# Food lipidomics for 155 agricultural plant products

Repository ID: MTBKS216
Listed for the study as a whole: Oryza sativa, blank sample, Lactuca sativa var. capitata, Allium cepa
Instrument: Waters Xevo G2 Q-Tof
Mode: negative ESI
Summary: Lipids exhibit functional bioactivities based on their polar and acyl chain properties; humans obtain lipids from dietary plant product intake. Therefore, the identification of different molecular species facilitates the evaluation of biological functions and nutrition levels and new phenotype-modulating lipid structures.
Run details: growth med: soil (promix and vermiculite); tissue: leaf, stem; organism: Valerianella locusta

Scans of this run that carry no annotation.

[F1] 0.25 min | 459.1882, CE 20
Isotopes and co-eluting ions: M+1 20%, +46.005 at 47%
LARGE [15-100%]: 203.046,159.026,129.017,128.008,127.004,101.026 | SMALL [0-15%]: 323.064,142.005,136.042,134.025,131.038

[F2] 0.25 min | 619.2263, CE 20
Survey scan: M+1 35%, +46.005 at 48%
LARGE [15-100%]: 185.052,177.057,163.041,145.030,101.059 | SMALL [0-15%]: 619.217,519.154,469.180,235.052,195.029,177.009,175.029,171.034,166.994,164.036,162.062,161.021,159.030,153.057,146.036,137.027,129.024,127.000,125.017,123.045,113.020,111.010,101.022

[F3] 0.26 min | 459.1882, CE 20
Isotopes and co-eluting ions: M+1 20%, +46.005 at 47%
LARGE [15-100%]: 298.305,197.076,195.066,159.030,130.028,129.025,129.012,128.005,127.016,127.003,126.000,111.010,101.024 | SMALL [0-15%]: 359.126,283.173,185.030,141.015,121.024,113.022,109.033

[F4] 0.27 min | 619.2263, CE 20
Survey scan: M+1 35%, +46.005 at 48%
LARGE [15-100%]: 205.055,163.040,145.027,119.049,111.005 | SMALL [0-15%]: 619.222,519.158,341.108,265.081,219.057,197.090,176.017,165.017,161.024,159.055,159.036,159.029,157.006,152.031,146.039,146.030,145.063,141.017,133.019,131.037,130.020,129.025,127.006

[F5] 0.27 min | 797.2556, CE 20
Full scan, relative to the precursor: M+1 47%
LARGE [15-100%]: 639.215,638.196,637.218,179.034,161.025 | SMALL [0-15%]: 697.216,695.190,638.278,627.026,605.168,536.153,535.152,535.022,487.056,343.042,303.038,273.028,265.068,248.068,245.054,229.005,227.033,195.076,195.031,163.030,162.028,159.041,113.032

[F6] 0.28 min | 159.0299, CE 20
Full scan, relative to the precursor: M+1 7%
LARGE [15-100%]: 137.009,129.016,115.074,111.007 | SMALL [0-15%]: 141.019,133.030,112.010

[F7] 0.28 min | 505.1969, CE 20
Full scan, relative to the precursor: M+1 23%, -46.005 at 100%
LARGE [15-100%]: 344.150,295.123,245.124,243.131,162.035,161.029,161.017,156.004,129.025,127.000,109.028,102.025,101.026

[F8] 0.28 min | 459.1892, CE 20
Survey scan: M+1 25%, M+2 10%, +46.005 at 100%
LARGE [15-100%]: 359.262,179.036,159.046,159.031,129.017,128.005,127.002,101.019 | SMALL [0-15%]: 243.008,159.018,147.048,143.043,129.057,125.022,113.021

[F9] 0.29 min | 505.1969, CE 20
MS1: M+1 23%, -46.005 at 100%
LARGE [15-100%]: 257.148,238.089,235.088,220.994,180.036,162.027,161.025,159.034,127.008 | SMALL [0-15%]: 463.100,273.092,261.103,179.060,160.030,113.022

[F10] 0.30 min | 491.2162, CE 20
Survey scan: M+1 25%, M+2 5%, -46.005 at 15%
LARGE [15-100%]: 463.369,463.243,374.219,254.052,160.985,147.028,127.003,119.063,119.050 | SMALL [0-15%]: 376.140,159.027,157.017

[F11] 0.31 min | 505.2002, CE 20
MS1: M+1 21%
LARGE [15-100%]: 430.178,282.964,161.029,151.080 | SMALL [0-15%]: 396.083,343.262,277.103,135.047,129.011,126.996

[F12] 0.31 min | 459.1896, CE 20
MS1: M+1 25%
LARGE [15-100%]: 157.013,130.026,127.002 | SMALL [0-15%]: 357.120,297.125,159.046,159.031,158.014,157.077,157.047,139.006,129.017,129.001,128.011,118.986,113.022,111.003,101.023,100.006

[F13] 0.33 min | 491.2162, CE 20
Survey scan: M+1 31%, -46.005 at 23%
LARGE [15-100%]: 374.235,218.984,193.016,187.041

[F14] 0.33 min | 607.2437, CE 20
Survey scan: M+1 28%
LARGE [15-100%]: 607.246,506.181,505.166,299.058,284.039,161.024 | SMALL [0-15%]: 523.187,508.165,507.182,342.085,325.087,302.082,300.058,299.130,247.072,221.039,219.060,179.040,179.030,177.047,163.047,163.029,162.030,145.024,135.046,133.032

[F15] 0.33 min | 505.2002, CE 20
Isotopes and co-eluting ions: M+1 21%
LARGE [15-100%]: 423.081,343.151,327.130,309.208,177.017,163.027,161.021,159.038,149.052,127.010,127.003

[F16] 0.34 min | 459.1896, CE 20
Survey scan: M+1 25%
LARGE [15-100%]: 161.029,128.002,127.003 | SMALL [0-15%]: 441.194,360.105,357.135,300.016,284.039,281.034,160.034,159.023,149.067,135.044,113.022,101.940,101.020

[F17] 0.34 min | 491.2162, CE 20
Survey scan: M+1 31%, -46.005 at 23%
LARGE [15-100%]: 374.001,195.986,185.113,127.007 | SMALL [0-15%]: 178.025

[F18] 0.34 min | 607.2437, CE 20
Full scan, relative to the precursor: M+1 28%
LARGE [15-100%]: 607.239,505.175,299.051,284.037,179.034,161.025 | SMALL [0-15%]: 507.166,506.179,442.178,417.167,401.126,343.991,339.072,323.065,300.058,285.012,201.142,180.045,163.038,162.030,162.022,161.116,151.960,148.050,145.030,135.046,133.026,113.019

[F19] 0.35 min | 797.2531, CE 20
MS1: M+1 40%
LARGE [15-100%]: 638.233,637.220,179.037,161.021 | SMALL [0-15%]: 797.247,748.211,639.222,638.285,356.085,341.107,326.182,324.091,309.157,252.044,251.052,221.032,212.085,203.024,191.057,185.839,177.018,162.027,161.903,135.046,126.995,101.024

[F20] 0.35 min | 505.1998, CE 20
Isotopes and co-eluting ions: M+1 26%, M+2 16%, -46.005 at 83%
LARGE [15-100%]: 307.003,284.180,275.055,265.130,228.077,183.957,161.034,161.023,161.008,134.043,133.030

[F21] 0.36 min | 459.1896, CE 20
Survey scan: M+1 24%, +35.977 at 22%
LARGE [15-100%]: 179.032,135.038,128.009,126.999,113.020 | SMALL [0-15%]: 163.037,159.035,159.010

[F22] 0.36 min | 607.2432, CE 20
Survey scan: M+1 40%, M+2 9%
LARGE [15-100%]: 607.237,505.172,179.035,161.025 | SMALL [0-15%]: 507.191,506.183,407.008,343.665,339.073,325.089,323.074,299.175,299.056,299.032,284.026,229.019,205.043,177.029,162.028,161.103,161.000,135.044,117.034

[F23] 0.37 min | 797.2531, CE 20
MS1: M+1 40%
LARGE [15-100%]: 639.214,637.213,179.026,161.023,141.013 | SMALL [0-15%]: 752.148,736.244,698.234,638.242,638.195,536.145,535.177,535.142,351.081,341.094,305.067,282.076,259.064,235.044,175.022,161.151,161.000,140.046,140.015,128.004,119.054,115.006,101.066

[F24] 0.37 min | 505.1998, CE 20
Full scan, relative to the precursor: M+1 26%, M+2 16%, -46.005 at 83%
LARGE [15-100%]: 327.391,203.032,161.026

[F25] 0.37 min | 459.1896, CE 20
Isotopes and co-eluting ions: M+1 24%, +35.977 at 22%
LARGE [15-100%]: 161.035,160.996,114.009,112.011,111.007

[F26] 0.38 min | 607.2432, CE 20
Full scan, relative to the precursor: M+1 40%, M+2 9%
LARGE [15-100%]: 607.239,505.174,336.046,179.038,161.025,133.044 | SMALL [0-15%]: 507.188,506.177,506.155,407.948,354.745,339.081,300.069,299.057,295.086,285.038,278.093,243.068,223.973,203.043,177.031,162.031,161.118,159.050,133.081,133.025,133.009,113.029

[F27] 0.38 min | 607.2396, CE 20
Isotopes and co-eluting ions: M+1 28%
LARGE [15-100%]: 607.241,506.221,505.182,299.056,161.025 | SMALL [0-15%]: 510.064,507.188,506.175,505.150,461.178,447.235,344.139,339.045,323.050,203.041,191.061,179.040,179.028,177.063,163.030,162.125,162.038,162.024,161.058,135.050,135.040,134.036,133.026

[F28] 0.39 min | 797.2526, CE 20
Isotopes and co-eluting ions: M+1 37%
LARGE [15-100%]: 639.216,637.212,637.170,341.097,281.069,179.044,161.026 | SMALL [0-15%]: 698.245,692.167,639.134,638.230,638.183,575.068,536.164,536.138,499.158,377.205,330.842,258.049,141.013,101.030

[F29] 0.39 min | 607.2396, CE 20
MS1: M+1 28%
LARGE [15-100%]: 505.173,179.040,161.023 | SMALL [0-15%]: 528.009,507.439,507.150,506.510,506.179,505.082,504.329,496.484,480.943,339.080,323.077,300.054,299.051,256.912,251.061,211.127,205.792,163.076,163.028,162.060,162.028,161.131,135.050,133.027,101.022

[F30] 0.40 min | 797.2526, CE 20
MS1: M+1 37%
LARGE [15-100%]: 666.216,637.200,623.865,619.216,536.153,535.139,247.091,221.066,180.039,179.039,161.020,137.011,134.036

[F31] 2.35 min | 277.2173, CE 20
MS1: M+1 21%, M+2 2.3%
LARGE [15-100%]: 243.825,136.912,134.893,116.993

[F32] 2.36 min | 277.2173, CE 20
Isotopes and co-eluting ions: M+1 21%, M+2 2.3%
LARGE [15-100%]: 277.216,240.354

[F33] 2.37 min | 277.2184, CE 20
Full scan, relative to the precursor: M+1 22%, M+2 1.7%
LARGE [15-100%]: 207.862

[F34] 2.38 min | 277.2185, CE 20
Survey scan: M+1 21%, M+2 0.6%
LARGE [15-100%]: 195.802

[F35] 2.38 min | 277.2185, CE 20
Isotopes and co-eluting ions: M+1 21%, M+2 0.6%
LARGE [15-100%]: 259.222,216.945,182.125

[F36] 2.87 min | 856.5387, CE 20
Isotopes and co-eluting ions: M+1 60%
LARGE [15-100%]: 823.544,822.540,365.275,348.269,347.264,277.217 | SMALL [0-15%]: 856.550,850.508,838.557,824.573,824.529,823.863,822.785,769.429,475.290,474.276,474.244,457.240,382.700,350.127,311.197,278.214,267.195,263.908,245.957,196.054,196.035,186.120

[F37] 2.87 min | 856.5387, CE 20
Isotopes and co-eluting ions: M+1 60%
LARGE [15-100%]: 856.537,823.525,822.536,365.271,348.272,347.260,278.196,277.229,277.214 | SMALL [0-15%]: 852.695,824.549,641.419,599.363,544.313,544.134,496.304,488.249,474.275,394.674,366.271,365.288,349.268,348.230,347.899,311.193,279.228,278.223,268.211

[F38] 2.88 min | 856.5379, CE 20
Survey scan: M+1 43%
LARGE [15-100%]: 824.558,823.530,822.533,426.709,347.265,277.217,167.103 | SMALL [0-15%]: 856.545,823.661,823.303,544.289,476.257,474.271,366.285,366.259,365.303,365.273,365.240,349.278,348.276,311.191,279.228,278.227,266.923,190.138,183.134,179.149,140.025

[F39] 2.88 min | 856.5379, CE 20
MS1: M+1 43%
LARGE [15-100%]: 824.532,823.538,822.528,348.255,347.262,277.217,275.323 | SMALL [0-15%]: 856.537,770.440,768.483,627.401,561.261,474.910,474.266,413.220,407.191,406.284,366.273,365.269,365.240,348.283,321.250,293.163,278.217,249.187,233.233,197.045,140.013

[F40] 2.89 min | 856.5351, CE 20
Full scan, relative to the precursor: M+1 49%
LARGE [15-100%]: 823.530,822.534,348.269,347.261,277.215 | SMALL [0-15%]: 838.528,824.578,824.515,816.510,809.478,474.272,474.242,366.267,365.275,349.257,347.291,330.248,291.218,286.885,283.134,279.878,278.238,278.217,267.189,246.202,185.153,179.108,140.013

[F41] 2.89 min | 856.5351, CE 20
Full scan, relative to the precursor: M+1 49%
LARGE [15-100%]: 824.520,823.540,822.529,348.272,347.261,277.219 | SMALL [0-15%]: 856.541,825.552,768.449,752.428,712.436,562.346,508.007,474.261,365.267,353.291,348.136,329.257,319.230,293.173,278.221,277.185,260.260,260.205,241.178,196.039,180.039,140.015

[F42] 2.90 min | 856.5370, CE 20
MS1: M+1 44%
LARGE [15-100%]: 823.540,822.528,365.269,348.274,347.261,277.218 | SMALL [0-15%]: 824.550,823.462,823.389,823.098,797.526,768.446,643.453,544.321,475.266,474.275,366.292,366.267,365.422,365.297,348.396,329.213,324.291,293.203,278.234,223.126,211.140,122.001

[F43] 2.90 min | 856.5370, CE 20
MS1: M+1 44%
LARGE [15-100%]: 823.541,822.537,348.264,347.261,277.218 | SMALL [0-15%]: 832.850,825.505,824.543,823.654,768.440,751.415,593.335,488.259,457.268,366.271,365.287,365.261,349.262,348.239,323.200,293.176,283.120,279.231,278.216,276.965,259.201,183.147,140.012

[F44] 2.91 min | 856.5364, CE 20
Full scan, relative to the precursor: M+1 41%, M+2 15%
LARGE [15-100%]: 856.545,823.534,822.536,714.426,348.262,347.265,277.221 | SMALL [0-15%]: 825.018,824.528,823.769,822.632,813.497,798.499,791.542,768.453,634.778,474.283,463.245,457.265,456.261,421.297,409.084,365.272,349.264,349.244,278.233,268.214,185.164

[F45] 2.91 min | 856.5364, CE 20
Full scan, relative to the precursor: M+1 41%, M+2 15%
LARGE [15-100%]: 856.545,823.538,822.539,348.266,347.264,277.218 | SMALL [0-15%]: 773.530,768.464,724.938,641.424,567.923,562.312,544.333,544.287,491.240,490.217,475.268,474.260,457.270,404.272,389.172,365.296,365.272,343.208,278.217,181.131,162.890,140.018

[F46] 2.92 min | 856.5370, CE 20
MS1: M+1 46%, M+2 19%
LARGE [15-100%]: 856.541,824.547,823.533,822.533,366.279,365.261,347.263,278.228,277.222,196.034 | SMALL [0-15%]: 825.553,822.599,801.188,768.440,750.439,544.276,474.279,426.198,401.243,365.292,348.264,305.067,304.266,283.189,279.243,275.128,267.201,149.165

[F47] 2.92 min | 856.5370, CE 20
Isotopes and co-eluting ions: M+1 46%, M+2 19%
LARGE [15-100%]: 823.543,822.535,365.271,348.262,347.262,277.220 | SMALL [0-15%]: 824.529,823.923,822.678,812.840,796.241,770.451,765.193,498.090,456.250,403.154,366.294,351.704,321.281,312.206,294.218,278.240,278.216,224.065,196.009,192.995,168.052,140.010

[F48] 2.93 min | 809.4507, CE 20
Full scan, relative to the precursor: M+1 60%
LARGE [15-100%]: 809.451 | SMALL [0-15%]: 795.612,608.414,561.227,560.269,559.253,559.211,549.252,531.267,531.214,249.185,247.786,227.007,225.002,164.988,148.988,134.974,125.021,114.004

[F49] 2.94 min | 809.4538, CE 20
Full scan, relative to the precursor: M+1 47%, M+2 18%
LARGE [15-100%]: 809.448 | SMALL [0-15%]: 660.117,560.290,560.258,559.273,549.195,532.236,531.218,531.185,527.247,497.324,488.748,475.221,443.846,311.368,311.298,277.227,265.191,250.198,227.005,226.023,225.013,165.998,164.993,164.982,148.995,127.019,125.023

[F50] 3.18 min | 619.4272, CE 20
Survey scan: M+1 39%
LARGE [15-100%]: 183.878

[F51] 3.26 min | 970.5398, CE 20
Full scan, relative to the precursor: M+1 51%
LARGE [15-100%]: 970.551,879.441,861.255,277.226,249.198,203.948,139.981
